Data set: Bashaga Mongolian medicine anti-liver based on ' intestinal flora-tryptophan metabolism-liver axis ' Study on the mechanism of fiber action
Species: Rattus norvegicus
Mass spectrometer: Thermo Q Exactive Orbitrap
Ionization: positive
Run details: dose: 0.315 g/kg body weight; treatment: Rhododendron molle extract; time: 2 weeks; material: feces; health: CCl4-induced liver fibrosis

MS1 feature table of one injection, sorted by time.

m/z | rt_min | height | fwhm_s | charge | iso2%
110.5221 | 5.23 | 5.0e5 | 9 | - | -
184.0030 | 5.23 | 3.0e5 | 37 | - | -
440.3601 | 5.23 | 1.8e5 | 15 | - | -
256.2997 | 5.26 | 1.7e6 | 11 | 1 | -
393.3151 | 5.26 | 6.2e5 | 17 | - | -
132.5313 | 5.26 | 2.3e5 | 33 | - | -
382.3169 | 5.26 | 2.0e5 | 13 | - | -
313.2371 | 5.30 | 1.4e6 | 15 | 1 | -
593.3326 | 5.30 | 1.0e6 | 13 | 1 | -
309.2786 | 5.30 | 6.8e5 | 13 | - | -
435.2889 | 5.30 | 5.2e5 | 11 | - | -
150.0268 | 5.30 | 5.2e5 | 13 | - | -
190.0499 | 5.30 | 3.2e5 | 30 | - | -
588.4312 | 5.30 | 3.2e5 | 11 | - | -
441.2824 | 5.30 | 2.6e5 | 11 | - | -
124.0395 | 5.30 | 2.3e5 | 52 | - | -
199.9754 | 5.30 | 2.2e5 | 48 | - | -
121.0287 | 5.30 | 2.1e5 | 15 | - | -
227.1795 | 5.30 | 1.8e5 | 15 | - | -
228.1958 | 5.34 | 2.2e6 | 11 | - | -
517.3155 | 5.34 | 1.9e6 | 11 | 1 | -
280.2633 | 5.34 | 1.7e6 | 15 | 1 | -
150.0550 | 5.34 | 1.7e6 | 9 | - | -
363.3003 | 5.34 | 1.6e6 | 13 | 1 | -
453.3000 | 5.34 | 1.5e6 | 11 | 1 | -
407.3306 | 5.34 | 1.5e6 | 13 | 1 | -
137.0234 | 5.34 | 6.9e5 | 17 | - | -
207.1744 | 5.34 | 6.1e5 | 13 | - | -
219.1742 | 5.34 | 5.6e5 | 26 | - | -
193.1588 | 5.34 | 5.3e5 | 22 | - | -
250.1776 | 5.34 | 5.0e5 | 9 | - | -
461.3623 | 5.34 | 5.0e5 | 17 | - | -
482.3474 | 5.34 | 4.3e5 | 17 | - | -
211.1692 | 5.34 | 3.1e5 | 11 | - | -
395.3307 | 5.34 | 2.5e5 | 17 | - | -
259.1691 | 5.34 | 1.8e5 | 30 | - | -
191.1794 | 5.34 | 1.8e5 | 20 | - | -
295.2266 | 5.37 | 2.4e6 | 19 | 1 | -
353.2300 | 5.37 | 2.1e6 | 24 | 1 | -
433.3312 | 5.37 | 1.9e6 | 11 | 1 | 35
298.2739 | 5.37 | 1.6e6 | 15 | 1 | -
366.3113 | 5.37 | 1.5e6 | 9 | - | -
489.3572 | 5.37 | 1.4e6 | 11 | 1 | -
467.3151 | 5.37 | 9.6e5 | 28 | 1 | -
383.2402 | 5.37 | 9.0e5 | 9 | - | -
385.2371 | 5.37 | 7.6e5 | 13 | - | -
483.3151 | 5.37 | 7.2e5 | 9 | - | -
268.2633 | 5.37 | 6.4e5 | 9 | - | -
455.2777 | 5.37 | 6.0e5 | 54 | - | -
801.3076 | 5.37 | 5.7e5 | 13 | - | -
505.2973 | 5.37 | 5.5e5 | 13 | - | -
910.7238 | 5.37 | 4.9e5 | 9 | - | -
539.2979 | 5.37 | 4.6e5 | 9 | - | -
522.3428 | 5.37 | 3.9e5 | 9 | - | -
688.3734 | 5.37 | 3.5e5 | 17 | - | -
307.2265 | 5.37 | 2.6e5 | 15 | - | -
199.9879 | 5.37 | 2.6e5 | 50 | - | -
259.2054 | 5.37 | 2.2e5 | 15 | - | -
272.2582 | 5.41 | 1.1e6 | 9 | - | -
310.2739 | 5.41 | 9.3e5 | 11 | - | -
448.3893 | 5.41 | 5.4e5 | 21 | - | -
292.2633 | 5.41 | 4.0e5 | 9 | - | -
409.2563 | 5.41 | 3.8e5 | 15 | - | -
404.3268 | 5.45 | 1.3e6 | 13 | - | -
295.1904 | 5.45 | 1.2e6 | 9 | - | -
412.2543 | 5.45 | 8.9e5 | 9 | - | -
403.2841 | 5.45 | 5.0e5 | 9 | - | -
474.3567 | 5.45 | 3.9e5 | 9 | - | -
385.2735 | 5.45 | 3.7e5 | 34 | - | -
155.9936 | 5.45 | 3.5e5 | 43 | - | -
200.2470 | 5.45 | 3.4e5 | 37 | - | -
100.5104 | 5.45 | 3.0e5 | 54 | - | -
118.1229 | 5.45 | 2.3e5 | 50 | - | -
577.2404 | 5.48 | 2.3e6 | 6 | - | -
431.3155 | 5.48 | 2.0e6 | 17 | 1 | -
484.3627 | 5.48 | 1.2e6 | 11 | - | -
359.3261 | 5.48 | 9.7e5 | 9 | - | -
459.3096 | 5.48 | 9.5e5 | 32 | - | -
394.2951 | 5.48 | 8.1e5 | 9 | - | -
412.2329 | 5.48 | 7.1e5 | 13 | - | -
653.2559 | 5.48 | 6.2e5 | 9 | - | -
545.3437 | 5.48 | 5.4e5 | 19 | - | -
412.2912 | 5.48 | 5.3e5 | 13 | - | -
401.2297 | 5.48 | 4.9e5 | 11 | - | -
172.9563 | 5.48 | 4.8e5 | 22 | - | -
531.2730 | 5.48 | 4.7e5 | 11 | - | -
547.3243 | 5.48 | 3.4e5 | 32 | - | -
679.4369 | 5.48 | 3.0e5 | 26 | - | -
465.2831 | 5.48 | 2.9e5 | 11 | - | -
239.1641 | 5.48 | 2.7e5 | 20 | - | -
186.9811 | 5.48 | 2.3e5 | 35 | - | -
120.0258 | 5.48 | 2.1e5 | 28 | - | -
305.2473 | 5.48 | 2.0e5 | 17 | - | -
549.3401 | 5.48 | 2.0e5 | 19 | - | -
336.2381 | 5.48 | 1.9e5 | 37 | - | -
412.3295 | 5.48 | 1.8e5 | 17 | - | -
437.3020 | 5.52 | 1.7e6 | 11 | 1 | -
447.3098 | 5.52 | 1.3e6 | 13 | - | -
415.3202 | 5.52 | 9.8e5 | 28 | - | -
416.3143 | 5.52 | 9.6e5 | 11 | - | -
